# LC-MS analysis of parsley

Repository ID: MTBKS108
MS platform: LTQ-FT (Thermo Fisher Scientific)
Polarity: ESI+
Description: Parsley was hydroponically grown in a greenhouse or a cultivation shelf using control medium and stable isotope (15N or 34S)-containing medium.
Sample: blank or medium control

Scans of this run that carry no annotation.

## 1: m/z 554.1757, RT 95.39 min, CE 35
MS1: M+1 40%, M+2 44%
#1 291.3040/231
#2 293.1318/320
#3 349.3806/304
#4 409.1854/398
#5 433.2034/375
#6 452.8192/262
#7 455.6693/288
#8 465.3994/456
#9 493.2342/408
#10 496.2530/340
#11 518.3580/256
#12 522.5718/278
#13 535.3843/999
#14 536.5281/653

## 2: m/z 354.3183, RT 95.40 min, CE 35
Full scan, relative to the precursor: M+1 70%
#1 157.1370/20
#2 229.2322/27
#3 247.2188/43
#4 261.1403/25
#5 295.2083/68
#6 313.2871/999
#7 331.0339/418
#8 336.2496/984
#9 337.2216/41
#10 338.1478/25

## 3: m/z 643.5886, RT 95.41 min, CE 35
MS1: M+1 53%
#1 195.0097/333
#2 237.0964/276
#3 265.2599/280
#4 319.3839/316
#5 456.5111/298
#6 513.5113/373
#7 538.9562/302
#8 555.3554/635
#9 569.4583/424
#10 583.4082/596
#11 601.0464/328
#12 608.4100/306
#13 625.3354/999
#14 626.5359/791

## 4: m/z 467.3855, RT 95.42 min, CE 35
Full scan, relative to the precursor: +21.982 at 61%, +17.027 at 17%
#1 236.9745/112
#2 249.1156/125
#3 295.1314/180
#4 319.0914/136
#5 353.3291/183
#6 367.2306/204
#7 379.3036/369
#8 393.3159/207
#9 407.2199/329
#10 409.3841/260
#11 421.2799/130
#12 435.2621/168
#13 449.3628/999
#14 450.3680/143

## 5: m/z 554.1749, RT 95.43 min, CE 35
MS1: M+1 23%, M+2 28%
#1 279.1917/278
#2 321.2034/316
#3 365.2463/261
#4 381.0861/572
#5 405.7890/242
#6 435.4843/242
#7 464.7536/213
#8 475.3291/282
#9 491.4611/266
#10 493.3530/638
#11 495.2109/420
#12 535.2602/999
#13 536.1961/510
#14 537.2250/250

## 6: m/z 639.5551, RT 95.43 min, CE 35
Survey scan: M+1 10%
#1 249.2256/219
#2 379.1865/197
#3 386.8350/302
#4 389.2831/644
#5 407.3707/172
#6 437.4322/172
#7 451.4164/188
#8 493.5984/233
#9 551.1914/191
#10 565.3213/177
#11 579.4018/300
#12 593.4228/173
#13 621.3989/999
#14 622.2390/224

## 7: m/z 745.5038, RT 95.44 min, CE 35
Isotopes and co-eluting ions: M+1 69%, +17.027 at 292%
#1 266.0846/221
#2 391.6755/170
#3 447.3630/216
#4 457.3889/186
#5 517.7085/266
#6 538.1224/166
#7 557.6177/228
#8 601.6798/263
#9 671.2455/199
#10 685.5452/899
#11 699.5556/368
#12 709.4075/240
#13 727.2536/999
#14 727.9523/347

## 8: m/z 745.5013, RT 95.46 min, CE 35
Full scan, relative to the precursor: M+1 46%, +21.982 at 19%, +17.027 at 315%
#1 251.2535/172
#2 449.7274/167
#3 473.3311/127
#4 501.2649/108
#5 513.4896/126
#6 529.1506/118
#7 557.3550/276
#8 573.6229/507
#9 613.4556/174
#10 685.6389/452
#11 687.5438/213
#12 709.1779/136
#13 726.4713/194
#14 727.3826/999

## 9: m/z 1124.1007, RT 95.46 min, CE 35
#1 325.3251/378
#2 571.4940/349
#3 573.7645/378
#4 673.6946/434
#5 705.5483/939
#6 797.4587/377
#7 821.3141/377
#8 875.4883/492
#9 903.5811/863
#10 919.4502/427
#11 993.8628/292
#12 1086.1097/999
#13 1090.8468/691
#14 1105.3838/491

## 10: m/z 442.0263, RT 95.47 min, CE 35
#1 210.2350/160
#2 255.1419/140
#3 293.1554/193
#4 309.2682/246
#5 339.1902/218
#6 363.2197/141
#7 367.2196/201
#8 367.8968/233
#9 368.9884/201
#10 381.1185/243
#11 393.2163/157
#12 410.0714/153
#13 423.3663/999
#14 424.4495/857

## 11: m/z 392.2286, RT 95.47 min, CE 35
#1 148.8735/240
#2 149.9957/210
#3 183.1916/81
#4 209.7613/81
#5 276.2560/132
#6 278.8803/336
#7 280.0638/158
#8 318.2686/123
#9 333.3524/91
#10 334.9686/94
#11 342.9050/123
#12 356.3970/212
#13 374.1331/999
#14 374.9344/335

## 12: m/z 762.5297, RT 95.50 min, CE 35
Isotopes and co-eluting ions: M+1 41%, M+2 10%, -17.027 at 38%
#1 313.2923/225
#2 417.1330/164
#3 473.4509/180
#4 503.3280/134
#5 575.2067/131
#6 647.2651/154
#7 657.7244/141
#8 689.4819/392
#9 703.4206/627
#10 705.2551/158
#11 717.5309/303
#12 719.4182/271
#13 727.3639/255
#14 745.5057/999
